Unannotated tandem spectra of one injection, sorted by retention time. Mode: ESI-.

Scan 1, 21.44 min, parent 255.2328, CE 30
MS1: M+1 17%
{255.2327 -> 100; 255.2020 -> 3; 255.1612 -> 1; 255.3037 -> 1}

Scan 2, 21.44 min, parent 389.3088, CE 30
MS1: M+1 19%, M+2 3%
{59.0138 -> 100; 135.6573 -> 1; 75.6019 -> 1; 245.8775 -> 1}

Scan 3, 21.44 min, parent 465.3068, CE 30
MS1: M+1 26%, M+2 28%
{59.0138 -> 100; 405.2824 -> 33; 443.1642 -> 16; 111.1503 -> 14}

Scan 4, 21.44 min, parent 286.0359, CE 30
{59.0138 -> 100; 201.9790 -> 11; 225.9787 -> 10; 183.9675 -> 9; 52.0677 -> 6; 221.0113 -> 6}

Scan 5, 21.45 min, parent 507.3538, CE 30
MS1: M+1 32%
{59.0140 -> 100; 172.2493 -> 38; 249.5288 -> 36; 124.6033 -> 34; 259.5860 -> 34; 67.1910 -> 33}

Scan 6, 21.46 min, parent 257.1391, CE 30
{257.1413 -> 100; 55.0013 -> 49; 203.9747 -> 45}

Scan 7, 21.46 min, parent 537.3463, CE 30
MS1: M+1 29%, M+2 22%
{136.6736 -> 100; 146.6505 -> 97; 531.1830 -> 93; 75.8986 -> 87; 105.1344 -> 85; 62.6577 -> 78}

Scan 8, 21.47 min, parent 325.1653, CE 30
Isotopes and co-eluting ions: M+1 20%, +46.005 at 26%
{325.1678 -> 100; 281.2127 -> 55; 70.8810 -> 54; 55.8898 -> 49}

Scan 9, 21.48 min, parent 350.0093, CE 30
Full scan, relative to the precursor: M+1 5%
{121.0293 -> 100; 59.0138 -> 20; 61.9883 -> 3; 289.9892 -> 2}

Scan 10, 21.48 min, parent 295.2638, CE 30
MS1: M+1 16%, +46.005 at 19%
{295.2617 -> 100; 235.9745 -> 28; 55.2094 -> 17; 204.7420 -> 16}

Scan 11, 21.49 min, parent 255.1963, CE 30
{255.2328 -> 100; 255.2019 -> 3}

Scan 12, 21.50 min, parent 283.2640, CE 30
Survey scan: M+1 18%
{283.2641 -> 100; 283.3464 -> 1; 283.3282 -> 1}

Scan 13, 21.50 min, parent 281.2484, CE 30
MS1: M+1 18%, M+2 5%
{281.2484 -> 100; 116.2239 -> 2; 94.3307 -> 2; 86.9978 -> 2; 162.9566 -> 1; 52.6624 -> 1}

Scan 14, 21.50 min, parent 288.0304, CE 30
{59.0139 -> 100; 227.9731 -> 17; 203.9730 -> 15; 228.9806 -> 4; 185.9624 -> 3}

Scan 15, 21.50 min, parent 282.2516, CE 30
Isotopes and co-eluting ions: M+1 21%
{282.2519 -> 100; 146.1784 -> 7; 148.7327 -> 6; 74.5599 -> 6; 75.7839 -> 5}

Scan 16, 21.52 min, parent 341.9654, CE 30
{112.9853 -> 100; 68.9959 -> 26; 61.9882 -> 22; 59.0138 -> 16; 131.8653 -> 13; 243.9146 -> 13; 252.8025 -> 12; 149.9949 -> 11}

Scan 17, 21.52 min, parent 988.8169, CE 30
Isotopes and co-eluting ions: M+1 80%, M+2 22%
{545.2647 -> 100; 126.0774 -> 89; 535.3423 -> 84; 411.9335 -> 82}

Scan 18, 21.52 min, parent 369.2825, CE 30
{369.2820 -> 100; 59.0137 -> 39; 99.0090 -> 29; 55.5270 -> 16; 57.7820 -> 15}

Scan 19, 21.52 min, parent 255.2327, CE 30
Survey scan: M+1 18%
{255.2328 -> 100; 255.2035 -> 3; 255.3035 -> 1; 255.1613 -> 1}

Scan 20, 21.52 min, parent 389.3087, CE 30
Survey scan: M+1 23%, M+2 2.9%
{59.0138 -> 100}

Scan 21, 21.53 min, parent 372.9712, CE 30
{61.9883 -> 100; 59.0139 -> 20; 143.9918 -> 16; 256.9832 -> 11; 72.0065 -> 10; 109.1124 -> 10}

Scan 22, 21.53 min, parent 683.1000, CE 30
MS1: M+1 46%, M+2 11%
{87.2782 -> 100; 87.3040 -> 100; 82.3006 -> 96}

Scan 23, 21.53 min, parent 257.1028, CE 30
{257.1041 -> 100; 203.9723 -> 80}

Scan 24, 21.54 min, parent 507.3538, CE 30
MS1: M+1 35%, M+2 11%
{59.0140 -> 100; 121.5190 -> 28; 110.1583 -> 19}

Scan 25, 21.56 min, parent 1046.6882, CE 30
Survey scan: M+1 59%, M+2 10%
{117.2089 -> 100; 762.8748 -> 92; 116.1614 -> 83}

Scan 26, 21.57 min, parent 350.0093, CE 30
{121.0293 -> 100; 59.0139 -> 45; 109.9004 -> 14; 266.0602 -> 14}

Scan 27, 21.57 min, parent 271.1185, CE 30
{271.1209 -> 100; 68.6242 -> 61; 117.7786 -> 59; 78.8137 -> 58; 72.8966 -> 54}

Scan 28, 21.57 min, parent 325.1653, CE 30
{61.9883 -> 100; 86.1145 -> 89; 117.1127 -> 82; 118.8883 -> 76; 128.9096 -> 76}

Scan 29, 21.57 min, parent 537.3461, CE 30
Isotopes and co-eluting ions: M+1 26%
{59.0137 -> 100; 477.3264 -> 76; 476.0203 -> 59; 151.9099 -> 55; 306.9196 -> 50; 334.3864 -> 49}

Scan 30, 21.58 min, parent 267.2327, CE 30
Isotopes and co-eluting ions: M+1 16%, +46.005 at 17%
{267.2325 -> 100; 255.9126 -> 7; 121.8512 -> 7}

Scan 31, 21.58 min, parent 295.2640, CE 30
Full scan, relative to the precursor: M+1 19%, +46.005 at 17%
{295.2649 -> 100; 63.9303 -> 16}

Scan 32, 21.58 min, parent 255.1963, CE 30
{255.2327 -> 100; 255.2024 -> 3}

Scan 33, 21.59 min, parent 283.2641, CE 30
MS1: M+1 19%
{283.2641 -> 100; 283.3469 -> 1; 283.1831 -> 1; 283.3279 -> 1}

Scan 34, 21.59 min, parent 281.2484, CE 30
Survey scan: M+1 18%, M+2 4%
{281.2484 -> 100; 237.1523 -> 1; 118.0052 -> 1; 68.5990 -> 1}

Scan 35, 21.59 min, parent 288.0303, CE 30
{59.0139 -> 100; 227.9731 -> 16; 203.9730 -> 14; 228.9805 -> 4; 185.9623 -> 2; 228.0084 -> 1}

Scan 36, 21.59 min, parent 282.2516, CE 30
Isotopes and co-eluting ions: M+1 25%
{282.2518 -> 100; 215.8642 -> 6; 87.8639 -> 6; 266.7069 -> 6}

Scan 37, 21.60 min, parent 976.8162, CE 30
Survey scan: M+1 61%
{307.7981 -> 100; 344.4697 -> 97; 302.9922 -> 91; 120.3333 -> 89; 142.4086 -> 86}

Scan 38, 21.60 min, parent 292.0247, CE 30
{61.9882 -> 100; 248.2025 -> 45; 193.1610 -> 36; 59.0139 -> 28; 257.2196 -> 12}

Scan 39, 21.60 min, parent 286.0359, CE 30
{59.0139 -> 100; 225.9803 -> 17; 201.9791 -> 9; 52.9411 -> 8}

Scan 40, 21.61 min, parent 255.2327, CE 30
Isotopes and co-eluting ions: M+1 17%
{255.2328 -> 100; 255.2035 -> 3; 255.1617 -> 1; 255.3035 -> 1; 255.2868 -> 1}

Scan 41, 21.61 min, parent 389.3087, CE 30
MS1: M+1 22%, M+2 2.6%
{59.0138 -> 100; 100.9339 -> 1}

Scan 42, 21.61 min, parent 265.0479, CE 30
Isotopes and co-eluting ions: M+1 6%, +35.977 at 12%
{121.0291 -> 100; 136.7033 -> 14; 98.6742 -> 14; 116.2907 -> 13; 94.5130 -> 13}

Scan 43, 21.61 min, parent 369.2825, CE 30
{369.2827 -> 100; 99.0089 -> 44; 59.0140 -> 38; 171.0542 -> 20; 147.1661 -> 19; 87.9852 -> 19; 83.0355 -> 19; 82.0981 -> 16}

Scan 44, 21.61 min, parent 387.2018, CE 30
{141.0173 -> 100; 100.9337 -> 65; 59.0138 -> 62; 94.0957 -> 35}

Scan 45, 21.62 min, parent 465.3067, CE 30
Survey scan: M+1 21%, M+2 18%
{59.0138 -> 100; 405.2867 -> 34; 75.9178 -> 12; 83.8860 -> 11}

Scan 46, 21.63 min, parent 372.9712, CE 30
{61.9883 -> 100; 59.0139 -> 25; 143.9919 -> 22; 133.2811 -> 13; 58.3849 -> 13; 145.6568 -> 12; 64.5582 -> 12; 200.7393 -> 11}

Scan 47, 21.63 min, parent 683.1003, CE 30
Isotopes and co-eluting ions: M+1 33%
{264.9529 -> 100; 129.2773 -> 94; 418.6694 -> 89; 110.5160 -> 85; 119.3187 -> 85}

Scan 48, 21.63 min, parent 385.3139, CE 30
{369.2847 -> 100; 385.3166 -> 34; 104.0544 -> 33; 246.8354 -> 31; 52.8980 -> 30}

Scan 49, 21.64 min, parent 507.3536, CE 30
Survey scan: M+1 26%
{59.0137 -> 100; 217.0635 -> 20; 313.8473 -> 20; 448.3151 -> 18}

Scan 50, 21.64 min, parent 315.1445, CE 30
{59.0139 -> 100; 255.2330 -> 76; 264.7201 -> 36; 61.9884 -> 36}

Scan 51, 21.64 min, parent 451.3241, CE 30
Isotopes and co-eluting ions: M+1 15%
{121.0292 -> 100; 81.1074 -> 13; 101.1951 -> 12; 267.9247 -> 12; 62.4024 -> 11; 97.6224 -> 11; 117.7603 -> 10}

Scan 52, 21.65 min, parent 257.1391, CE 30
{203.9727 -> 100; 257.1402 -> 73}

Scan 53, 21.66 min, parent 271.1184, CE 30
{59.0138 -> 100; 271.1161 -> 82}

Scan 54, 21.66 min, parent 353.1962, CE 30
{353.1988 -> 100; 3398.6445 -> 74; 1164.1216 -> 66; 1111.9834 -> 64; 832.3434 -> 59}

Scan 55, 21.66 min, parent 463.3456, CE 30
{283.2638 -> 100; 59.0137 -> 61; 86.0832 -> 18; 67.9174 -> 16}

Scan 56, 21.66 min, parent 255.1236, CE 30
{255.2327 -> 100; 255.2034 -> 3; 255.1227 -> 1}

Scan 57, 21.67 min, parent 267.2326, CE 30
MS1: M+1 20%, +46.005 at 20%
{267.2318 -> 100; 62.4683 -> 9; 58.7181 -> 8; 149.6552 -> 8}

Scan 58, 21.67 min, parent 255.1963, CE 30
{255.2328 -> 100; 255.2048 -> 2}

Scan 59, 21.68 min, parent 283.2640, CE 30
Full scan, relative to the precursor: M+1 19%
{283.2641 -> 100; 283.3469 -> 1; 283.1834 -> 1; 283.3280 -> 1}

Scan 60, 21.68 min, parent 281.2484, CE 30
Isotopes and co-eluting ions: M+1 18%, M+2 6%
{281.2485 -> 100; 59.8850 -> 1; 58.8926 -> 1; 208.3564 -> 1; 153.4882 -> 1}

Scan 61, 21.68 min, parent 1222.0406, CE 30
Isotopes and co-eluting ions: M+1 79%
{255.2328 -> 100; 283.2639 -> 43; 373.6726 -> 6; 287.9971 -> 5}

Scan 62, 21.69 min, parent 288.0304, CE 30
{59.0139 -> 100; 227.9731 -> 14; 203.9731 -> 14; 228.9803 -> 4; 185.9624 -> 2}

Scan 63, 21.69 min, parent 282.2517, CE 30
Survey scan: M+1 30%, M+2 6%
{282.2516 -> 100; 61.9882 -> 7; 66.0939 -> 6; 202.9713 -> 5}

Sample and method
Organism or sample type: Caenorhabditis elegans
Instrument: Thermo Orbitrap ID-X Tribrid
Study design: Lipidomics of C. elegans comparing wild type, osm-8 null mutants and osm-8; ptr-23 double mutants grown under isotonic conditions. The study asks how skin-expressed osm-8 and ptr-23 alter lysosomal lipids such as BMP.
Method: negative mode lipidomics, C18
Genotype: osm-8(dr170) mutant
Material: whole worms (day 1 adults)
Medium: NGM plates with OP50, 51 mM NaCl
Time: day 1 adult
Study: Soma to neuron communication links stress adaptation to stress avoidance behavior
